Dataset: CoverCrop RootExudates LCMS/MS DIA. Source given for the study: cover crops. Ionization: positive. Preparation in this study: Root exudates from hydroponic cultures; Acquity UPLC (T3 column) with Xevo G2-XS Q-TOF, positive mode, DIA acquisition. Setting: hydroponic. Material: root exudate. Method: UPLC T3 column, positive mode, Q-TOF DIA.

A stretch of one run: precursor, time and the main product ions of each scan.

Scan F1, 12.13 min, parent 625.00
strong (>30%): 583.3929 583.8945
medium (5-30%): 100.0764 117.0922 124.0871 201.0469 279.0940 367.1909 427.3190 443.3351 448.2113 457.3529 487.3627 501.3793 549.4882 573.4348 575.4185 584.3961 584.8986 617.4630
weak (<5%): 98.9622 133.0862 301.0770 336.3281 399.3074 413.3265 531.3890 591.3784 605.4086 619.4039

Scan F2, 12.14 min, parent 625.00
strong (>30%): 583.3927 583.8940
medium (5-30%): 100.0760 124.0873 133.0871 201.0470 279.0939 336.3271 367.1902 427.3204 443.3365 448.2123 457.3510 485.3590 487.3655 549.4886 573.4359 575.4210 584.3959 584.8978 617.4625
weak (<5%): 95.0867 98.9620 117.0914 242.2503 301.0764 399.3100 413.3241 431.3501 449.2154 501.3796 531.3891

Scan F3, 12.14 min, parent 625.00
strong (>30%): 583.3931 583.8943
medium (5-30%): 95.0860 100.0766 109.1024 124.0872 201.0467 279.0944 336.3271 367.1914 443.3384 448.2113 457.3523 485.3600 487.3623 522.5985 531.3913 549.4877 573.4342 584.3950 584.8962 617.4629
weak (<5%): 117.0921 170.1180 301.0764 337.3319 399.3069 413.3241 431.3502 481.2514 501.3762 546.3579 575.4107

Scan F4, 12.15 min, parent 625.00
strong (>30%): 336.3267 522.5981 583.3919 583.8947
medium (5-30%): 95.0858 100.0760 109.1015 117.0918 124.0874 133.0867 170.1180 201.0470 279.0946 280.0979 301.0770 319.2995 337.3311 367.1917 414.2497 443.3379 448.2110 457.3517 481.2495 485.3602 487.3654 501.3800 523.6008 531.3926 546.3559 549.4883 573.4341 575.4141 584.3954 584.8973 617.4611

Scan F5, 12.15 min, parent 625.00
strong (>30%): 336.3272 522.5986 523.6016 583.3927 583.8939
medium (5-30%): 95.0856 100.0762 109.1016 124.0868 170.1181 201.0471 279.0940 283.2646 301.0754 319.3006 337.3289 403.2044 413.3261 414.2504 443.3380 448.2119 457.3514 481.2489 482.3844 483.3735 485.3613 486.3635 487.3661 546.3551 549.4882 550.4929 573.4359 575.4182 584.3961 584.8965 617.4627

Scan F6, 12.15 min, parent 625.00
strong (>30%): 522.5978 523.6012 583.3924 583.8941
medium (5-30%): 100.0762 201.0468 279.0944 336.3272 337.3300 443.3394 448.2112 481.2494 485.3608 487.3635 524.6044 549.4887 573.4356 584.3958
weak (<5%): 95.0861 124.0866 403.2050 486.3657

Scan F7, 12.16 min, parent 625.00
strong (>30%): 522.5979 523.6016
medium (5-30%): 201.0470 279.0944 336.3269 448.2113 481.2480 485.3611 524.6045 549.4877 573.4359 583.3920 583.8943 584.3943
weak (<5%): 443.3400

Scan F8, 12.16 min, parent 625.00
strong (>30%): 522.5981 523.6015
medium (5-30%): 201.0471 279.0941 336.3267 448.2111 485.3601 524.6049 583.3921 583.8945 584.3947
weak (<5%): 481.2489 549.4886 573.4348

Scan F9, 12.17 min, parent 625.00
strong (>30%): 522.5979 523.6017
medium (5-30%): 201.0467 279.0944 448.2118 485.3612 524.6047 583.3922 583.8930 584.3931 606.3951
weak (<5%): 336.3271 549.4884

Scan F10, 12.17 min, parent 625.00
strong (>30%): 522.5987 523.6022
medium (5-30%): 201.0474 279.0945 448.2112 524.6047 549.4891 583.3934 583.8953 584.3919 606.3964
weak (<5%): 485.3617 606.8979

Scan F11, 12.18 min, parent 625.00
strong (>30%): 522.5981 523.6017
medium (5-30%): 201.0470 279.0943 448.2112 524.6048 549.4890 583.3926 583.8934 584.3890 606.3954 606.8969

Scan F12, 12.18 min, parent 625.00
strong (>30%): 522.5980 523.6014
medium (5-30%): 201.0468 279.0943 448.2115 524.6052 549.4871 583.3925 583.8940 584.3868 606.3947 606.8959
weak (<5%): 100.0762 546.3569 573.4361 584.8866

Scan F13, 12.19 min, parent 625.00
strong (>30%): 522.5981 523.6019
medium (5-30%): 201.0467 279.0947 348.3267 448.2110 524.6060 546.3571 549.4883 573.4354 583.3925 583.8948 584.3860 584.8859 606.3957 606.8972 607.3984
weak (<5%): 100.0762

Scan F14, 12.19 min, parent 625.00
strong (>30%): 522.5981 523.6016
medium (5-30%): 100.0763 201.0473 279.0940 348.3269 448.2114 524.6045 546.3550 549.4883 562.3697 573.4344 583.3918 583.8939 584.3849 584.8860 606.3946 606.8966 607.3990
weak (<5%): 312.3266 443.3369 529.4089 548.3935 585.3865

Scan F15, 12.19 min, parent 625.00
strong (>30%): 522.5980 523.6011 584.3840
medium (5-30%): 100.0764 201.0466 279.0939 312.3264 348.3266 439.3181 443.3373 448.2109 524.6053 529.4074 546.3550 548.3925 549.4874 550.4916 562.3695 562.8698 573.4357 583.3912 583.8931 584.8842 585.3858 606.3952 606.8964 607.3971
weak (<5%): 124.0869 349.3303 487.3629 582.3830

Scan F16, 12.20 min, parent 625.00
strong (>30%): 522.5981 523.6015 583.3927 584.3841
medium (5-30%): 100.0759 124.0870 201.0467 279.0939 312.3271 348.3270 349.3307 399.3124 439.3194 443.3367 448.2115 487.3623 524.6042 529.4078 546.3563 548.3928 549.4882 550.4919 562.3691 562.8710 563.3729 573.4340 583.8931 584.8846 585.3864 606.3953 606.8964 607.3978
weak (<5%): 133.0866 457.3523 546.8566 582.3837

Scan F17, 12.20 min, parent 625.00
strong (>30%): 522.5985 523.6019 562.3687 583.3929 584.3842 584.8842
medium (5-30%): 100.0764 124.0878 201.0471 279.0946 312.3268 348.3265 399.3149 439.3191 440.3239 443.3365 448.2117 457.3529 487.3625 524.6053 529.4099 540.3556 546.3555 546.8580 548.3934 549.4892 550.4920 562.8712 563.3735 573.4362 582.3868 583.8941 585.3851 606.3961 606.8977 607.3991

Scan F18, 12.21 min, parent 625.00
strong (>30%): 439.3193 522.5978 523.6014 549.4879 562.3689 583.3914 584.3843 584.8842
medium (5-30%): 100.0757 124.0868 133.0864 201.0474 279.0938 312.3274 348.3261 399.3151 440.3220 443.3368 448.2105 457.3514 461.3021 487.3613 529.4084 531.3893 540.3551 540.8578 546.3544 550.4919 562.8704 563.3742 573.4354 582.3848 583.8930 585.3853 606.3932 606.8969

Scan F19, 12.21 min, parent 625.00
strong (>30%): 279.0947 439.3188 522.5985 523.6018 549.4884 562.3696 562.8706 583.3923 584.3846
medium (5-30%): 100.0763 124.0873 201.0468 242.2490 301.0778 312.3266 348.3262 399.3156 440.3220 443.3370 448.2120 457.3529 461.3013 487.3655 529.4089 540.3564 540.8588 546.3555 546.8585 550.4917 563.3732 573.4350 582.3846 583.8937 584.8852 585.3867 606.3959

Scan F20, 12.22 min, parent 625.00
strong (>30%): 201.0469 279.0940 439.3186 522.5983 523.6014 540.3561 540.8580 549.4884 562.3694 562.8717 583.3914 584.3855
medium (5-30%): 100.0768 124.0872 242.2487 324.3271 399.3163 440.3217 443.3362 448.2112 457.3506 461.3023 487.3656 518.3442 529.4092 531.3846 541.3597 546.3562 546.8569 550.4926 563.3726 573.4360 582.3817 583.8954 584.8840 585.3840

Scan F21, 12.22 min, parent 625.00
strong (>30%): 201.0470 242.2490 279.0941 439.3184 448.2112 522.5978 523.6016 529.4087 540.3555 540.8570 549.4885 562.3695 562.8715 583.3915 583.8938 584.3859
medium (5-30%): 100.0760 124.0871 133.0872 324.3269 399.3150 440.3222 443.3370 457.3532 461.3022 487.3622 518.3433 518.8449 541.3589 546.3557 546.8575 550.4920 563.3729 573.4369 582.3834 584.8859

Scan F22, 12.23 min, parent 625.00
strong (>30%): 201.0475 242.2487 279.0939 324.3262 439.3183 448.2111 518.3435 522.5977 523.6020 529.4084 540.3557 540.8568 549.4877 562.3693 562.8698 583.3917
medium (5-30%): 100.0759 124.0876 399.3141 440.3216 443.3369 457.3503 461.3005 487.3643 501.3792 518.8456 541.3589 546.3562 550.4908 563.3724 573.4342 575.4182 582.3849 583.8929 584.3885 584.8884

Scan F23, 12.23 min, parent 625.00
strong (>30%): 100.0764 201.0473 242.2487 279.0943 324.3264 439.3190 448.2108 518.3426 522.5979 523.6010 529.4086 540.3555 540.8569 549.4879 550.4926 562.3706 583.3920 583.8928
medium (5-30%): 124.0877 133.0867 243.2512 443.3379 457.3511 487.3648 496.3298 518.8448 530.4122 531.3906 541.3584 546.3546 562.8702 563.3709 573.4377 575.4204 582.3819 584.3917

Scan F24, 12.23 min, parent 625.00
strong (>30%): 201.0465 242.2485 279.0941 324.3270 448.2118 518.3425 518.8430 522.5980 523.6015 529.4088 540.3547 540.8571 549.4872 550.4915 562.3689 583.3918 583.8930
medium (5-30%): 100.0761 124.0871 133.0867 325.3309 399.3105 413.3248 439.3192 443.3359 457.3507 487.3618 496.3285 519.3470 531.3908 541.3590 546.3547 562.8708 573.4379 582.3823 584.3884

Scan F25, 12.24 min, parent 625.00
strong (>30%): 100.0766 201.0470 242.2483 279.0940 324.3264 518.3438 518.8460 522.5974 529.4082 540.3557 540.8574 549.4877 550.4907 583.3936
medium (5-30%): 124.0871 133.0863 243.2518 334.3104 399.3084 413.3251 443.3370 448.2101 457.3508 487.3642 489.3917 496.3278 496.8310 519.3475 523.6011 531.3884 546.3543 562.3703 565.3729 582.3832 583.8929

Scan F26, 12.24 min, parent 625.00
strong (>30%): 100.0762 201.0475 242.2486 279.0944 324.3262 334.3114 496.3290 518.3426 518.8449 522.5978 529.4086 540.3553 549.4880 550.4929 583.3940
medium (5-30%): 124.0874 383.2072 413.3244 443.3365 448.2126 457.3518 487.3641 489.3904 496.8311 519.3472 523.6027 531.3958 540.8565 546.3575 565.3726 573.4365 582.3828 583.8977

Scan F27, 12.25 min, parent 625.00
strong (>30%): 201.0470 279.0941 334.3108 496.3295 518.3423 522.5978 529.4080 549.4877 550.4919 583.3944
medium (5-30%): 100.0763 124.0871 133.0858 207.0333 242.2485 301.0775 324.3264 383.2079 401.2175 443.3376 448.2104 457.3484 469.0820 483.3701 487.3613 489.3919 496.8315 518.8438 523.6015 531.3904 540.3561 550.4091 565.3720 573.4387 582.3831 583.8932

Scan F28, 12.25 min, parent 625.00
strong (>30%): 100.0762 201.0469 279.0937 334.3108 496.3289 518.3434 522.5982 529.4075 549.4877 550.4907 583.3934
medium (5-30%): 124.0870 207.0336 227.1297 242.2479 335.3153 341.0188 383.2064 399.3086 401.2168 443.3360 448.2112 457.3500 469.0822 474.3175 483.3680 487.3619 489.3928 496.8305 501.3794 518.8443 523.6007 550.4088 565.3720 583.8933

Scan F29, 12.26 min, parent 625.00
strong (>30%): 201.0472 279.0940 334.3113 496.3298 522.5973 529.4084 549.4886 550.4921
medium (5-30%): 100.0763 124.0873 133.0862 207.0344 341.0194 383.2083 399.3103 401.2197 443.3375 448.2109 457.3518 469.0825 474.3162 483.3677 487.3633 489.3914 496.8325 518.3439 518.8452 523.6014 531.3946 550.4073 551.4047 565.3736 573.4366 583.3938 583.8926 599.4516

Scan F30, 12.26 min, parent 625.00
strong (>30%): 201.0468 279.0936 334.3112 496.3293 522.5975 529.4090 549.4880 550.4911
medium (5-30%): 98.9621 100.0762 124.0871 207.0335 341.0192 383.2068 399.3095 443.3358 448.2120 457.3501 469.0823 474.3165 474.8187 483.3678 487.3627 489.3903 496.8317 518.3450 523.6003 550.4082 551.4022 562.4064 565.3703 573.4337 582.3830 583.3909 599.4496

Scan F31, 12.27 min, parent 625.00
strong (>30%): 201.0470 279.0943 334.3111 474.3171 522.5976 529.4079 549.4875 550.4921
medium (5-30%): 100.0759 124.0872 133.0871 207.0334 301.0761 304.2079 399.3094 429.3210 443.3370 448.2117 457.3511 474.8186 485.3827 487.3611 489.3934 496.3292 496.8303 501.3798 523.6015 550.4075 551.3925 562.4088 565.3716 575.4187 583.3911 599.4498

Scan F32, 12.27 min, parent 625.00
strong (>30%): 201.0475 279.0938 522.5978 529.4092 549.4875 550.4907 562.4074
medium (5-30%): 100.0760 124.0864 133.0876 184.0739 280.0985 301.0754 334.3113 399.3086 413.3242 443.3356 457.3490 473.3484 474.3157 474.8181 485.3817 487.3649 489.3903 496.3289 501.3788 523.6023 531.3865 545.4099 550.4084 551.3904 563.4117 575.4159 583.3935 599.4498 617.4638

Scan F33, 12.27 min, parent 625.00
strong (>30%): 201.0467 279.0945 522.5979 529.4090 549.4880 550.4915 562.4084 599.4500
medium (5-30%): 98.9618 100.0761 124.0873 280.0990 290.1916 301.0761 334.3113 399.3077 413.3242 443.3340 452.3028 457.3515 474.3165 474.8213 485.3798 487.3646 489.3932 523.6009 531.3900 545.4111 550.4091 551.3984 563.4101 573.4424 575.4196 583.3912 600.4530 617.4574

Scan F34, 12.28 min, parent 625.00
strong (>30%): 201.0467 279.0940 549.4879 550.4915 562.4081
medium (5-30%): 100.0763 124.0870 133.0874 290.1907 301.0762 304.2078 369.2984 399.3103 413.3257 443.3351 452.3053 457.3534 471.2391 474.3168 485.3809 487.3656 489.3950 501.3797 522.5984 523.6014 529.4075 531.3874 545.4108 551.3981 563.4149 573.4330 583.3892 599.4502 600.4547 612.4149 617.4611

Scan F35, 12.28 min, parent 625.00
strong (>30%): 201.0464 279.0945 549.4882 550.4919 562.4077 599.4493
medium (5-30%): 100.0765 124.0872 133.0869 280.0987 290.1915 301.0770 304.2076 369.2993 399.3078 413.3260 443.3361 452.3055 457.3505 471.2379 474.3168 485.3831 487.3654 489.3918 501.3800 522.5981 529.4083 531.3940 545.4069 563.4115 573.4380 575.4205 583.3936 600.4531 612.4104 617.4586

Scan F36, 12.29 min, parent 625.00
strong (>30%): 201.0472 279.0938 549.4883 550.4913 562.4078
medium (5-30%): 98.9619 100.0764 124.0875 133.0858 290.1915 301.0766 369.3000 399.3101 413.3231 429.3189 443.3359 452.3039 457.3511 471.2353 485.3817 487.3636 489.3936 501.3834 522.5981 523.6024 529.4100 531.3918 536.6147 545.4061 563.4106 575.4164 583.3925 599.4492 600.4529 612.4111 617.4691

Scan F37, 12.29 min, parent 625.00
strong (>30%): 201.0470 279.0945 549.4882 550.4920 562.4081
medium (5-30%): 98.9626 100.0762 124.0872 229.1422 280.0984 290.1919 301.0763 369.2980 399.3093 413.3257 443.3351 457.3517 471.2363 473.3476 485.3813 487.3650 489.3914 501.3787 522.5984 529.4100 531.3912 536.6133 548.6160 551.3954 563.4092 575.4137 583.3910 599.4496 612.4128 612.9135 617.4620

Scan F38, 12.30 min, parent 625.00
strong (>30%): 201.0466 279.0938 549.4880 550.4907
medium (5-30%): 98.9623 100.0762 124.0874 133.0872 280.0986 290.1911 301.0756 369.2981 399.3102 413.3237 443.3346 457.3495 471.2372 485.3816 487.3616 489.3917 522.5975 529.4086 531.3892 536.6143 545.4117 548.6138 550.4067 551.3939 562.4097 575.4191 583.3932 599.4503 608.4615 612.4114 612.9141 617.4576

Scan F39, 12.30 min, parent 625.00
strong (>30%): 201.0467 279.0938 549.4879 550.4905
medium (5-30%): 100.0760 124.0869 133.0859 280.0981 290.1917 292.1165 301.0764 369.2977 399.3086 413.3248 443.3353 457.3518 471.2367 485.3816 487.3640 489.3904 501.3799 522.5981 529.4088 531.3881 536.6127 545.4113 550.4099 551.3999 562.4063 575.4165 583.3899 599.4482 608.4628 612.4124 612.9131 617.4631

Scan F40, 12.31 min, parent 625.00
strong (>30%): 201.0464 279.0939 549.4880 550.4916
medium (5-30%): 98.9624 100.0758 124.0870 229.1413 280.0971 301.0756 369.2978 399.3091 413.3243 413.3768 443.3358 457.3506 471.2393 485.3818 487.3638 489.3898 501.3808 522.5966 529.4114 531.3880 536.6118 550.4073 551.3850 552.4153 561.3806 575.4173 583.3909 608.4617 612.4117 612.9151 613.4172 617.4568
